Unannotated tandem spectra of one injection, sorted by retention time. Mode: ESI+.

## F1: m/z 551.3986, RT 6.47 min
peak_mz	I(rel)
374.2592	999
374.7615	623
337.2086	286
551.3951	178
375.2672	111
197.1237	79
319.1930	79
131.0027	50
149.0118	50
184.0706	43
393.2342	40
519.0222	37
206.1172	36
526.9874	36

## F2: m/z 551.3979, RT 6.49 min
peak_mz	I(rel)
374.2581	999
374.7616	490
551.3992	386
337.2003	132
197.1214	100
375.2618	55
355.2102	52
376.2532	50
338.2091	45
319.1848	44
376.7591	43
263.2350	37
372.6774	33
149.0124	30

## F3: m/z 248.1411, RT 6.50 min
peak_mz	I(rel)
248.1375	999
124.0870	183
206.1040	165
208.0474	152
176.1074	117
195.9885	114
205.0979	110
149.0109	103
212.1460	103
94.0725	96
209.0454	96
149.1299	86
164.9702	83
190.0439	76

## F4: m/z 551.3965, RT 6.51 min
peak_mz	I(rel)
374.2574	999
374.7602	718
551.4028	335
337.2007	231
338.2122	221
320.1979	174
393.2353	174
355.2149	158
526.9931	133
319.1915	130
362.7660	123
335.1653	111
149.0157	104
412.7750	104

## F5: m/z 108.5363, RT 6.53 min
peak_mz	I(rel)
98.5119	999
87.0031	525
96.0115	133
98.1083	126
97.5130	115
105.4976	89

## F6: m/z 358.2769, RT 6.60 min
peak_mz	I(rel)
358.2765	999
254.2784	158
334.9646	121
312.2742	113
174.0396	102
313.2708	99
161.0842	93
79.0301	90
283.2673	87
341.2420	87
149.1315	85
200.0356	85
295.2572	85
241.1215	79

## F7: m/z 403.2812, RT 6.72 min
peak_mz	I(rel)
403.2821	999
343.1854	87
389.7534	70
237.0675	68
255.0097	62
401.0013	60
299.1967	56
199.1485	54
242.1560	52
316.0851	50
401.2758	50
213.9503	48
226.1721	48
227.8134	48

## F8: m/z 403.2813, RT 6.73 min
peak_mz	I(rel)
403.2803	999
360.2314	204
311.1870	136
136.9242	129
320.9951	125
342.1326	122
401.2630	122
170.9951	111
366.2744	111
361.2811	107
126.0323	97
401.1626	93
273.1983	82
363.1408	79

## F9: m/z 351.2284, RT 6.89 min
peak_mz	I(rel)
351.2266	999
349.2514	80
316.1006	64
184.0711	58
327.1585	51
129.0685	36
329.2471	36
130.0475	33
311.2133	31
144.0973	28
145.0988	26
239.0519	26
331.2157	25
154.9706	24

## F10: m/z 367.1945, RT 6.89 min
peak_mz	I(rel)
367.1960	999
365.1331	227
181.0527	104
131.0860	89
209.0849	73
149.0921	70
331.2101	70
237.0707	66
309.1371	66
187.1442	61
356.1998	61
288.1098	59
97.9668	57
265.2769	57

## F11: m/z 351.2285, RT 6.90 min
peak_mz	I(rel)
351.2284	999
349.2597	83
193.1073	79
327.1591	70
196.0624	49
331.1905	45
262.7497	43
331.3070	41
217.0671	40
149.1312	36
223.0491	36
81.0689	32
318.1357	32
184.0734	31

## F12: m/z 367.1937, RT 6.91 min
peak_mz	I(rel)
367.1934	999
81.0690	96
209.0640	93
188.1190	85
365.2595	82
175.0250	80
255.0905	77
157.0149	71
336.9236	69
319.2068	66
365.1943	66
85.0966	63
167.0166	60
279.0923	60

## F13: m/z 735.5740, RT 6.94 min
peak_mz	I(rel)
379.2816	999
184.0727	499
380.2856	328
735.5790	56
376.2736	53
732.5582	50
733.5518	47
381.2864	38
185.0773	26
554.4201	23
376.7737	22

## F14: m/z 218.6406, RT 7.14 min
peak_mz	I(rel)
207.1345	999
149.0126	570
131.0014	468
167.0225	279
135.1196	184
217.1070	148
198.1219	143
216.1260	141
83.0875	112
121.1016	82
198.2428	75
100.9913	65
81.0627	61
173.0972	53

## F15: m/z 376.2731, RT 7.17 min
peak_mz	I(rel)
376.2749	999
339.2209	200
265.2498	141
335.1668	126
83.0834	120
339.2875	109
112.0290	96
321.2091	96
340.2206	87
357.2301	70
135.1188	53
121.1029	49
337.2059	48
340.3091	48

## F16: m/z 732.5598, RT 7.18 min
peak_mz	I(rel)
379.2815	999
184.0729	274
380.2842	140
376.2737	74
732.5591	37
554.4188	36
376.7736	27
554.9245	27

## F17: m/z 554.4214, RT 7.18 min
peak_mz	I(rel)
376.2747	999
376.7737	367
339.2172	306
244.1499	210
554.4214	186
377.2755	160
223.0486	134
357.2299	128
149.0126	94
339.2783	94
321.2046	84
415.2663	79
245.1535	76
121.1003	74

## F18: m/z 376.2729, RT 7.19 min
peak_mz	I(rel)
376.2740	999
339.2213	452
357.2333	371
265.2535	260
357.3017	260
167.0272	232
281.0954	220
135.1178	192
165.1590	192
95.0841	168
339.2930	168
339.1726	164
335.1664	148
113.0934	136

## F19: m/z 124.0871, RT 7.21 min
peak_mz	I(rel)
124.0881	999
99.0244	171
113.9614	80
83.0596	54

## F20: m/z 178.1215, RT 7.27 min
peak_mz	I(rel)
100.9994	999
98.9788	714
157.1116	673
118.0857	592
119.0472	550
116.9669	408

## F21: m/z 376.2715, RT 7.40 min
peak_mz	I(rel)
376.2681	999
357.2989	452
357.2233	423
321.2113	335
339.2191	284
340.2265	277
97.0944	262
282.7061	255
266.2429	241
356.0927	241
186.9983	233
341.2188	204
374.3048	204
247.2385	182

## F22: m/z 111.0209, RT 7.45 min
peak_mz	I(rel)
87.0050	999
96.0096	744
97.0290	395
97.0100	312
79.0189	223
99.9508	178
99.0095	165
105.0137	153
88.0042	140
106.0327	134

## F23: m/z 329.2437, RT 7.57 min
peak_mz	I(rel)
329.2476	999
116.9990	194
271.1169	185
327.1913	144
81.0669	130
141.0700	126
312.2744	126
307.0858	122
97.1013	117
225.9606	117
157.1163	112
286.3270	103
133.0967	99
117.0685	95

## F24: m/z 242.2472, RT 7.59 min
peak_mz	I(rel)
242.2440	999
82.0714	103
158.9807	69
95.0845	65

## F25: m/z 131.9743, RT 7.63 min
peak_mz	I(rel)
111.0199	999
86.0975	273
121.9633	240
97.0089	212
115.9693	195
121.0108	184
97.0283	162
83.9940	156
120.0265	145
113.9538	134
112.9535	112
116.9991	106
131.9724	95

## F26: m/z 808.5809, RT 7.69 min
peak_mz	I(rel)
184.0730	999
808.5815	854
146.9819	153
749.5123	145
625.5145	129
806.5701	127
805.5503	94
804.5549	59
626.5242	57
750.5093	53
185.0766	51
621.4833	45
124.9996	38
603.5435	38

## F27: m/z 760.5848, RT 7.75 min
peak_mz	I(rel)
184.0728	999
760.5843	355
757.5522	91
758.5706	59
185.0766	56
146.9818	38
124.9974	33
756.5536	33
186.0774	20

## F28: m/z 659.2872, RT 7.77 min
peak_mz	I(rel)
659.2877	999
301.2026	58
486.9474	46
609.0788	45
478.3200	39
577.0280	39
402.2472	36
422.8498	33
95.0862	32
399.7731	31
409.2688	31
422.3537	31
331.2142	30
155.0129	29

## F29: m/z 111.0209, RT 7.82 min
peak_mz	I(rel)
99.0129	999
96.0110	980
106.0129	842
87.0036	574
109.0190	444
91.0254	416
97.0331	407
88.0045	333
97.0085	240
102.9897	166

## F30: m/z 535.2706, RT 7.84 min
peak_mz	I(rel)
535.2693	999
447.2184	101
435.2581	94
507.2722	82
448.2178	56
419.2336	45
405.1937	45
420.2286	43
434.2461	41
406.2187	34
331.2174	31
450.5343	30
433.0298	27
410.7792	25

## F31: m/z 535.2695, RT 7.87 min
peak_mz	I(rel)
535.2717	999
435.2484	114
447.2217	79
507.2697	77
434.2426	52
478.3332	47
393.7812	46
375.7285	41
419.2290	41
462.2377	38
508.2827	38
419.1859	36
438.9309	36
370.7428	34

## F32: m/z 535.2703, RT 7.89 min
peak_mz	I(rel)
535.2683	999
447.2147	115
405.2103	111
410.7739	99
433.2042	93
435.2458	90
447.2387	77
369.2530	72
436.2636	66
279.2213	63
371.2745	63
419.2234	60
493.2471	58
529.3579	55

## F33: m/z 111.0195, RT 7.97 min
peak_mz	I(rel)
87.0042	999
78.9993	588
99.0102	556
98.0071	290
96.0099	226
100.0066	226
88.0037	201
82.0678	169
100.1216	169
89.0012	153
88.0210	105
109.0184	97

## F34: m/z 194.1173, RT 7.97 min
peak_mz	I(rel)
194.1140	999
135.0427	224
120.0429	94
181.9890	77
159.0076	64
178.0998	61
108.9700	53
152.9368	47

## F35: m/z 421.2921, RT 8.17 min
peak_mz	I(rel)
421.2926	999
355.1510	114
278.8194	101
378.2836	98
239.2292	91
408.7562	91
336.9796	87
180.9591	81
224.0115	81
407.7697	81
419.3364	77
380.2122	74
385.2141	74
216.9357	71

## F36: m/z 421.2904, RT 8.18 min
peak_mz	I(rel)
421.2906	999
355.2025	212
317.1344	109
384.7104	106
339.2200	100
382.0674	100
98.9825	84
157.1004	84
239.1506	84
419.1941	81
176.9715	78
180.9568	75
204.0174	72
331.2149	72

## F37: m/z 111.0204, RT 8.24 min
peak_mz	I(rel)
97.0095	999
106.0150	746
87.0023	366
100.0172	260
96.0080	218
78.9983	211
98.0060	211
97.0254	204
111.0208	204
81.0683	106

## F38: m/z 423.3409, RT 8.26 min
peak_mz	I(rel)
423.3441	999
155.0088	145
339.1853	132
421.3820	122
421.2972	113
381.3066	100
360.2607	90
124.9989	81
369.2032	77
165.0893	71
170.9181	71
203.0201	71
383.1770	68
156.0066	64

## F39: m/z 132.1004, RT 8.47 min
peak_mz	I(rel)
97.0083	999
111.0213	503
132.0985	421
100.0120	413
99.0054	305
120.0191	297
110.0176	272
109.0174	239
119.0236	239
88.0026	215
112.0194	215
115.9632	215
121.9611	140

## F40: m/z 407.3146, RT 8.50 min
peak_mz	I(rel)
407.3134	999
184.0739	153
337.2932	122
387.7628	85
392.1701	73
150.9759	71
83.0835	66
108.0891	66
339.1661	63
134.9673	61
140.9754	61
334.1451	61
185.0754	59
391.3101	59

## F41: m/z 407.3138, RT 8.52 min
peak_mz	I(rel)
263.2355	999
184.0739	866
378.9949	866
353.1730	844
396.7458	821
339.1731	799
392.3216	666
331.2195	644
341.1807	622
359.1982	622
335.1735	555
207.1798	533
365.1775	533
367.1914	533

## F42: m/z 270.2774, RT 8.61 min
peak_mz	I(rel)
270.2743	999
214.1364	143
84.0799	113
83.0846	105
228.0456	71
254.3215	50

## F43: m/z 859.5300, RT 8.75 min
peak_mz	I(rel)
599.5027	999
184.0724	977
603.5378	569
859.5262	477
600.5054	458
207.9976	426
313.2749	366
601.5222	356
283.0184	331
857.5269	293
597.4755	216
125.0002	194
203.1799	172
185.0813	162

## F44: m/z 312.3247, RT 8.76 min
peak_mz	I(rel)
312.3228	999
181.1235	57
252.0889	55
279.2268	55
185.1314	50
244.0773	42
186.1144	39
266.1419	39
310.3031	39
251.0995	37
274.0974	35
293.0990	34
310.2195	34
200.9594	32

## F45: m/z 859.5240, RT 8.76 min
peak_mz	I(rel)
184.0735	999
599.5008	827
601.5117	809
603.5335	768
600.5066	415
283.0197	338
207.9949	279
602.5306	273
597.4846	196
305.9814	166
675.5147	148
604.5328	139
120.9677	133
605.5489	130

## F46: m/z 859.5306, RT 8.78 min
peak_mz	I(rel)
599.5089	999
207.9967	759
601.5188	739
184.0722	736
597.4878	461
600.5093	378
313.2676	275
603.5374	240
602.5182	209
598.4876	192
857.5254	186
163.1449	140
95.0884	137
604.5349	137

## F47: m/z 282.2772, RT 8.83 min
peak_mz	I(rel)
282.2770	999
229.8171	127
233.9006	114
189.8670	104
263.1691	104
222.1577	95
258.8892	82
187.1451	78
100.0791	65
243.1324	59
230.9018	55
263.2331	52
97.1019	36

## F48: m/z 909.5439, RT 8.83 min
peak_mz	I(rel)
283.0156	999
909.5538	507
906.5167	193
650.5316	164
907.5237	140
627.5284	129
651.5224	112
305.9696	110
628.5375	107
649.5345	107
905.5194	106
623.5055	96
87.0938	95
284.0348	92

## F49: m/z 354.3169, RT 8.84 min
peak_mz	I(rel)
354.3194	999
331.3037	730
331.2748	361
332.3030	273
95.0152	248
144.0933	168
132.9906	143
154.0566	130
218.8685	130
329.3257	126
316.0892	122
332.9994	109
185.1350	105
333.2961	105

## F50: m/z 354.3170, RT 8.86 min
peak_mz	I(rel)
354.3215	999
331.3031	439
117.0729	318
332.3021	296
231.2230	193
246.9350	157
239.2350	143
351.3206	134
184.0735	130
184.0248	121
298.1923	116
267.1612	107
346.9890	107
349.3089	107

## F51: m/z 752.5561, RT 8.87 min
peak_mz	I(rel)
184.0721	999
750.5417	107
361.2735	97
577.5246	73
125.0004	70
611.5386	62
749.5656	56
750.5878	46
749.6175	42
389.2940	38
146.9819	36
95.0861	35
613.5656	35
386.2789	32

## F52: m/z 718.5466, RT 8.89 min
peak_mz	I(rel)
184.0731	999
577.5203	419
718.5388	244
578.5150	195
185.0735	75
265.2459	60
576.5178	48
124.9976	47
665.8436	46
715.3790	46
715.5198	46
101.0729	45
576.8987	43
253.1865	41

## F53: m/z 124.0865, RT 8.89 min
peak_mz	I(rel)
124.0865	999
123.0931	108
124.0373	94
123.0422	34
123.9631	22

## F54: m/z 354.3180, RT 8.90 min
peak_mz	I(rel)
354.3163	999
331.2988	660
316.0993	187
314.2920	161
123.1143	156
83.0869	152
317.1046	134
154.9439	129
153.1583	125
180.0757	125
189.1007	125
255.8785	125
264.2687	116
146.1051	103

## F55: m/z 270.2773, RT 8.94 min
peak_mz	I(rel)
270.2747	999
119.0895	128
252.1519	120
84.0823	113
254.1423	89
199.1462	71

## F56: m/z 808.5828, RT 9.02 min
peak_mz	I(rel)
184.0723	999
808.5821	739
146.9812	251
806.5704	210
749.5084	122
625.5162	89
750.5103	80
805.5521	62
627.5289	56
804.5518	48
626.5245	47
747.4941	39
748.4973	39
623.5023	38

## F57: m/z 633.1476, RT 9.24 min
peak_mz	I(rel)
633.1490	999
630.4390	65
631.4692	51
186.9957	47
225.0563	47
434.3591	45
356.0626	42
357.0650	41
281.0499	39
630.5591	39
167.0515	37
326.3914	37
361.0174	33
373.1139	33

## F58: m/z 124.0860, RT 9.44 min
peak_mz	I(rel)
124.0851	999
116.9717	116

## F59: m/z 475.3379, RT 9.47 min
peak_mz	I(rel)
475.3397	999
263.2382	100
194.9973	98
390.9870	84
286.8390	81
437.7447	78
432.9891	73
197.1105	67
157.0196	59
175.0236	59
269.9314	59
281.0980	59
282.2844	59
431.8025	59

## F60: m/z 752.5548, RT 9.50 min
peak_mz	I(rel)
184.0727	999
752.5510	111
361.2684	68
124.9988	63
611.5444	59
185.0749	57
612.5359	57
392.2903	47
578.5248	47
135.1199	47
146.9819	47
307.2954	47
577.5109	42
750.5282	41

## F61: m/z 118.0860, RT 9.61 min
peak_mz	I(rel)
118.0854	999
116.9707	358
117.9551	164

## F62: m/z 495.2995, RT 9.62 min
peak_mz	I(rel)
495.3000	999
77.0040	21
405.9473	19
184.0683	18
402.2545	17
253.8826	16
433.1822	15
475.3437	15
207.0282	13
212.9106	13
266.0209	13
347.3344	13
166.0291	12
234.9776	12

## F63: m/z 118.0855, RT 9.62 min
peak_mz	I(rel)
118.0854	999
115.5032	119

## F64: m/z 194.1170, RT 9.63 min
peak_mz	I(rel)
194.1183	999
135.0450	252

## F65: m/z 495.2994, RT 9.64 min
peak_mz	I(rel)
495.2990	999
270.2870	22
280.3108	16
426.1363	14
175.1460	14
357.3135	13
362.1860	12
471.8502	12
493.5381	12
184.0757	11
109.0809	11
193.0140	11
255.2348	10
320.7967	9

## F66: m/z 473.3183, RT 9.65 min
peak_mz	I(rel)
473.3215	999
361.1905	860
305.1267	373
417.2508	311
362.1961	172
341.2173	93
249.0689	86
133.1061	77
251.0885	77
186.0804	73
408.2678	73
285.1669	71
99.0773	68
387.2250	68

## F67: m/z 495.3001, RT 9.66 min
peak_mz	I(rel)
495.2983	999
290.9007	22
405.1567	19
362.1606	17
188.9127	17
479.3118	16
493.2411	16
365.8010	15
202.0637	13
238.1085	12
493.2936	12
81.0692	11
234.9514	11
322.7615	11

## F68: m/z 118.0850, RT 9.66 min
peak_mz	I(rel)
118.0876	999
76.9334	160
85.9453	91
107.0117	78
94.9400	72
93.9566	44

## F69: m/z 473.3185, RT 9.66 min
peak_mz	I(rel)
361.1927	999
473.3127	867
249.0637	407
362.1955	272
418.2585	270
417.2641	249
305.1343	240
386.9535	129
334.9761	114
471.3248	103
334.1850	100
435.3523	97
470.7845	97
342.8501	94

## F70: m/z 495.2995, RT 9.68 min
peak_mz	I(rel)
495.2996	999
441.2718	43
358.0017	40
263.1815	38
365.2145	38
153.9183	34
284.8062	34
125.0310	29
181.0519	28
262.9042	28
468.8551	25
476.2227	25
489.9054	25
187.9716	24

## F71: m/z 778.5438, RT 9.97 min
peak_mz	I(rel)
184.0728	999
778.5508	158
146.9820	153
639.5712	55
721.4890	49
597.4861	47
637.5597	46
776.5563	45
775.6013	43
361.2766	41
124.9982	40
385.2742	39
185.0752	38
603.5333	38

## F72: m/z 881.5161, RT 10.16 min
peak_mz	I(rel)
283.0182	999
184.0705	599
881.5152	394
625.5163	301
878.5675	290
879.5745	175
627.5258	143
341.3101	140
879.4805	132
305.9867	109
284.0257	99
623.4954	97
624.5131	88
626.5245	80

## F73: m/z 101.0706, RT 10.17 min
peak_mz	I(rel)
101.0697	999
98.0073	189

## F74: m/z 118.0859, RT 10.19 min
peak_mz	I(rel)
118.0855	999
94.9446	183
78.9372	53

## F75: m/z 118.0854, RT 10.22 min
peak_mz	I(rel)
118.0853	999
115.0253	77

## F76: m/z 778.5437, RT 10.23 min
peak_mz	I(rel)
184.0725	999
778.5344	204
124.9981	102
146.9820	89
597.4807	68
361.2744	55
775.5960	51
721.4799	48
776.5530	44
185.0764	43
86.0973	37
637.5577	31
723.5005	31
389.3047	30

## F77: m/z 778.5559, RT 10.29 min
peak_mz	I(rel)
184.0722	999
776.5623	97
146.9807	89
775.5995	77
775.5468	59
597.4766	55
774.6044	53
361.2704	51
185.0768	46
591.5362	44
637.5568	41
721.4786	40
774.5394	38
639.5603	35

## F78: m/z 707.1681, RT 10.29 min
peak_mz	I(rel)
707.1667	999
184.0716	360
704.5701	143
372.1054	87
563.5382	75
357.0702	73
703.5649	73
373.0974	69
705.5844	69
339.2831	67
340.2938	64
564.5459	60
446.1156	55
223.0656	51

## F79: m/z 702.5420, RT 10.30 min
peak_mz	I(rel)
184.0726	999
702.5442	687
339.2861	599
371.0982	480
355.0668	451
445.1178	447
364.2596	409
225.0425	334
372.1007	290
359.0255	276
299.0638	252
561.5177	236
223.0603	214
430.0887	212

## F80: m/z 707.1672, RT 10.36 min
peak_mz	I(rel)
184.0741	999
707.1711	735
704.5621	454
563.5430	266
340.2963	179
339.2883	166
704.5035	141
392.2931	124
703.5445	113
365.2811	111
300.0494	109
358.0671	107
705.5734	104
705.2088	94

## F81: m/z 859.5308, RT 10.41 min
peak_mz	I(rel)
599.5034	999
184.0739	497
283.0169	445
857.5170	358
600.5040	339
207.9964	217
601.5225	183
856.5661	182
855.5657	135
313.2735	133
859.5298	115
133.0994	103
603.5358	88
185.0771	78

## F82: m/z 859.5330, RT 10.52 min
peak_mz	I(rel)
599.5031	999
283.0179	920
184.0722	660
857.5108	482
600.5012	339
313.2714	275
601.5094	231
207.9987	215
859.5212	209
603.5256	166
602.5223	154
855.5552	131
856.5066	121
857.5869	115

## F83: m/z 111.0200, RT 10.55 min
peak_mz	I(rel)
106.0133	999
97.0096	727
79.9957	384
88.0045	312
77.9983	272
96.0098	232
87.0042	224
89.0049	200
109.0166	192

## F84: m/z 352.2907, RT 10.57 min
peak_mz	I(rel)
184.0722	999
264.2685	933
343.2842	291
265.2699	213
343.7883	177
344.2892	66
85.1008	60
185.0730	60
86.0946	56
239.2316	43
125.0259	36
322.2744	35
256.2670	31
262.2410	29

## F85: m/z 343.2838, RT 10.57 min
peak_mz	I(rel)
184.0710	999
264.2649	340
341.3095	123
256.2589	86
124.9960	78
341.2835	61
265.2760	59
314.9521	57
324.2720	57
283.1359	49
341.2536	45
327.1708	43
206.0402	39
303.1165	35

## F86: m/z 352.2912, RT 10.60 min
peak_mz	I(rel)
184.0714	999
264.2683	759
343.2833	187
265.2705	127
343.7863	97
344.2877	66
185.0766	61
124.9997	55
186.0789	37
247.2480	35
85.0999	34
343.2537	34
312.3319	28
183.9984	27

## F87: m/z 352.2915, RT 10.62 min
peak_mz	I(rel)
184.0731	999
264.2684	496
343.2854	136
124.9987	81
185.0748	80
265.2709	68
343.7831	65
186.0773	56
86.0961	33
179.0316	30
256.2665	25
312.3289	23
343.2404	23
95.0851	22

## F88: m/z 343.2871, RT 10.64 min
peak_mz	I(rel)
264.2672	999
184.0719	730
124.9990	122
230.1471	117
341.2618	76
177.1610	68
316.2226	61
251.2521	59
104.1001	56
318.9221	56
239.2345	54
266.2707	54
341.1381	51
264.2291	49

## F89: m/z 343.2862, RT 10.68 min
peak_mz	I(rel)
184.0726	999
264.2679	538
265.2714	279
343.2890	194
86.0963	147
124.9995	141
266.2827	123
239.2380	103
242.0977	88
320.9118	79
325.2481	79
285.2088	76
300.1546	76
256.2468	73

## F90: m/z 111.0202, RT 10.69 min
peak_mz	I(rel)
106.0146	999
88.0034	718
97.0121	633
89.0008	431
98.0074	431
109.0189	405
100.0099	372
87.0048	346
101.0087	222
96.0084	215
111.0187	189
81.0999	170
107.0124	150
96.0005	144

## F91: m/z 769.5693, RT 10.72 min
peak_mz	I(rel)
184.0727	999
385.2730	227
629.5486	190
769.5648	129
627.5327	126
185.0760	77
341.3035	75
628.5374	67
386.2752	65
388.2656	60
630.5598	56
766.5543	53
95.0856	45
767.5867	44

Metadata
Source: Mus musculus
Mass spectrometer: Bruker impact HD (Q-TOF)
Study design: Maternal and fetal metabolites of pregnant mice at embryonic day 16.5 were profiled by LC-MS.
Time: embryonic day 16.5
Data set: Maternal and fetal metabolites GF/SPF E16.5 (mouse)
